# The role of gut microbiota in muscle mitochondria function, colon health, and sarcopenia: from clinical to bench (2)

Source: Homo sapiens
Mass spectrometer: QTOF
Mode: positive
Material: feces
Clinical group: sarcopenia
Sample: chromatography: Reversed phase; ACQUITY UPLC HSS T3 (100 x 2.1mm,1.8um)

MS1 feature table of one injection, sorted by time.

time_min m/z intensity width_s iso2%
5.50 389.268 7.9e2 2 -
5.50 371.257 5.6e2 2 -
5.51 338.233 1.0e3 4 -
5.51 334.274 6.1e2 4 -
5.52 780.347 7.9e2 2 -
5.52 375.107 7.0e2 3 -
5.53 593.327 3.1e2 4 -
5.54 151.087 5.2e2 4 -
5.55 125.107 7.1e2 4 -
5.55 301.180 7.1e2 4 -
5.55 213.149 4.5e2 11 -
5.55 390.051 4.2e2 2 -
5.55 342.227 4.1e2 13 -
5.55 246.243 4.7e2 11 -
5.56 81.070 4.4e2 13 -
5.56 265.141 3.2e2 9 -
5.56 825.602 2.8e2 3 -
5.56 549.340 2.7e2 7 -
5.57 323.183 7.8e2 12 -
5.57 267.157 4.3e2 11 -
5.57 82.998 3.0e2 7 -
5.57 384.082 2.5e2 5 -
5.58 475.266 1.3e3 5 -
5.58 211.133 8.4e2 4 -
5.58 130.108 7.2e2 12 -
5.58 309.205 6.9e2 12 -
5.58 251.125 5.4e2 6 -
5.58 107.070 4.5e2 10 -
5.58 99.044 2.7e2 8 -
5.59 435.273 8.6e2 3 -
5.59 319.190 5.0e2 5 -
5.59 89.060 4.8e2 12 -
5.59 104.993 4.8e2 24 -
5.59 229.142 4.6e2 10 -
5.59 367.209 3.9e2 10 -
5.59 341.193 2.8e2 3 -
5.60 87.044 7.2e2 14 -
5.60 267.196 7.1e2 13 -
5.60 827.618 6.1e2 3 -
5.60 195.138 5.3e2 12 -
5.60 241.105 4.6e2 3 -
5.60 283.189 4.3e2 11 -
5.60 281.173 3.5e2 12 -
5.60 225.184 3.0e2 11 -
5.60 529.887 2.4e2 3 -
5.60 209.153 7.1e2 13 -
5.60 235.131 4.2e2 11 -
5.60 251.163 3.9e2 10 -
5.60 207.158 3.5e2 6 -
5.60 403.208 3.5e2 2 -
5.61 500.238 9.9e2 2 -
5.61 522.219 5.9e2 3 -
5.61 325.199 4.0e2 12 -
5.62 456.331 8.3e2 4 -
5.62 227.126 7.5e2 12 -
5.62 227.164 6.0e2 13 -
5.63 130.024 9.3e2 4 -
5.63 249.146 6.4e2 12 -
5.63 338.967 6.0e2 11 -
5.63 360.237 5.3e2 12 -
5.63 279.157 5.3e2 12 -
5.63 318.227 4.2e2 11 -
5.63 347.182 4.1e2 13 -
5.63 237.148 3.6e2 10 -
5.63 130.159 3.3e2 12 -
5.63 186.118 3.2e2 10 -
5.63 383.203 3.0e2 9 -
5.64 317.150 7.9e2 3 -
5.64 349.176 7.3e2 7 -
5.64 142.976 7.3e2 26 -
5.64 111.000 5.9e2 4 -
5.64 439.356 4.7e2 2 -
5.64 371.157 4.7e2 5 -
5.64 95.086 4.6e2 11 -
5.64 311.221 4.4e2 4 -
5.64 351.215 4.3e2 11 -
5.64 99.980 3.7e2 9 -
5.64 355.074 3.6e2 9 -
5.65 369.224 1.6e3 3 -
5.65 307.189 5.8e2 13 -
5.65 300.217 3.9e2 12 -
5.65 187.064 3.6e2 3 -
5.65 256.964 1.7e3 13 -
5.65 335.219 3.3e2 3 -
5.66 473.250 1.5e3 3 -
5.66 427.266 6.1e2 7 -
5.66 265.111 4.0e2 10 -
5.67 180.978 1.4e3 24 -
5.67 365.193 6.9e2 11 -
5.67 451.268 6.4e2 3 -
5.67 107.967 3.0e2 8 -
5.68 305.172 6.4e2 12 -
5.68 349.198 4.4e2 12 -
5.68 263.163 3.0e2 5 -
5.69 295.227 4.7e2 10 -
5.69 193.122 3.6e2 3 -
5.69 321.168 3.6e2 3 -
5.69 127.076 3.3e2 9 -
5.69 529.888 2.8e2 3 -
5.70 365.171 1.5e3 3 -
5.70 265.179 9.2e2 12 -
5.70 315.134 3.8e2 2 -
5.70 239.163 5.3e2 13 -
5.70 241.179 3.8e2 5 -
5.71 379.295 1.0e3 3 -
5.71 593.329 3.0e2 3 -
5.72 924.539 8.2e2 3 -
5.72 277.143 5.5e2 2 -
5.73 659.302 4.7e2 2 -
5.74 426.321 1.7e3 4 -
5.75 836.553 6.1e2 3 -
5.75 781.559 6.9e2 3 -
5.75 632.411 3.9e2 3 -
5.76 449.250 5.8e2 3 -
5.76 499.373 3.9e2 4 -
5.78 445.234 1.3e3 3 -
5.79 429.260 1.8e3 5 -
5.79 837.547 1.6e3 3 -
5.79 92.050 4.7e2 2 -
5.79 184.043 3.3e2 3 -
5.80 244.191 1.5e3 3 -
5.80 317.150 1.1e3 3 -
5.80 227.164 7.5e2 12 -
5.80 473.250 4.2e2 2 -
5.81 528.330 3.4e2 2 -
5.82 407.279 1.3e3 4 -
5.82 460.197 6.2e2 14 -
5.82 506.346 4.5e2 2 -
5.83 382.154 8.7e2 3 -
5.83 477.223 3.7e2 10 -
5.83 235.132 3.1e2 5 -
5.84 400.077 1.8e3 3 -
5.84 81.070 4.7e2 26 -
5.84 281.173 4.3e2 25 -
5.84 225.185 3.6e2 20 -
5.85 538.336 5.3e2 3 -
5.85 311.221 4.3e2 26 -
5.85 428.300 3.2e2 2 -
5.85 127.076 2.9e2 5 -
5.86 249.147 1.2e3 4 -
5.86 307.152 6.6e2 4 -
5.86 109.101 2.9e2 3 -
5.87 373.274 1.3e3 3 -
5.87 835.531 1.3e3 3 -
5.87 815.563 6.8e2 3 -
5.87 351.214 6.1e2 20 -
5.87 267.157 5.5e2 12 -
5.87 371.257 4.8e2 2 -
5.87 813.548 4.5e2 2 -
5.87 825.602 3.9e2 8 -
5.87 251.162 3.3e2 11 -
5.87 482.227 3.1e2 2 -
5.88 348.274 1.4e3 5 -
5.88 426.320 5.3e2 2 -
5.88 817.578 4.0e2 2 -
5.88 225.148 3.1e2 7 -
5.88 266.177 3.0e2 4 -
5.89 239.163 4.8e2 22 -
5.89 376.211 4.7e2 3 -
5.89 811.623 3.9e2 4 -
5.89 187.064 2.7e2 7 -
5.90 213.148 6.5e2 6 -
5.90 195.137 6.4e2 7 -
5.90 247.169 2.8e2 8 -
5.90 295.227 1.1e3 29 -
5.90 491.260 4.3e2 2 -
5.90 113.060 2.9e2 7 -
5.92 553.292 1.3e3 4 -
5.92 209.154 8.4e2 24 -
5.92 427.245 7.2e2 2 -
5.92 405.263 6.6e2 3 -
5.92 283.190 5.6e2 31 -
5.92 629.292 4.5e2 5 -
5.92 342.227 3.7e2 21 -
5.93 607.311 7.9e2 4 -
5.93 124.024 6.8e2 23 -
5.93 130.159 3.7e2 30 -
5.94 323.183 7.1e2 29 -
5.94 318.228 5.6e2 28 -
5.94 95.086 4.3e2 24 -
5.94 295.151 3.1e2 3 -
5.94 809.607 2.9e2 2 -
5.94 336.238 2.8e2 8 -
5.95 180.978 1.3e3 26 -
5.95 305.172 8.3e2 22 -
5.95 378.248 3.9e2 27 -
5.95 293.172 3.2e2 4 -
5.95 240.988 2.5e2 5 -
5.95 360.237 4.6e2 29 -
5.96 158.997 4.7e2 29 -
5.96 186.118 2.5e2 4 -
5.97 344.316 6.3e2 3 -
5.97 262.981 5.5e2 24 -
5.97 279.157 4.0e2 23 -
5.97 512.238 3.6e2 5 -
5.98 214.180 3.5e2 6 -
5.99 101.950 1.2e3 30 -
5.99 107.070 4.0e2 13 -
5.99 341.193 3.2e2 14 -
5.99 220.083 1.1e3 3 -
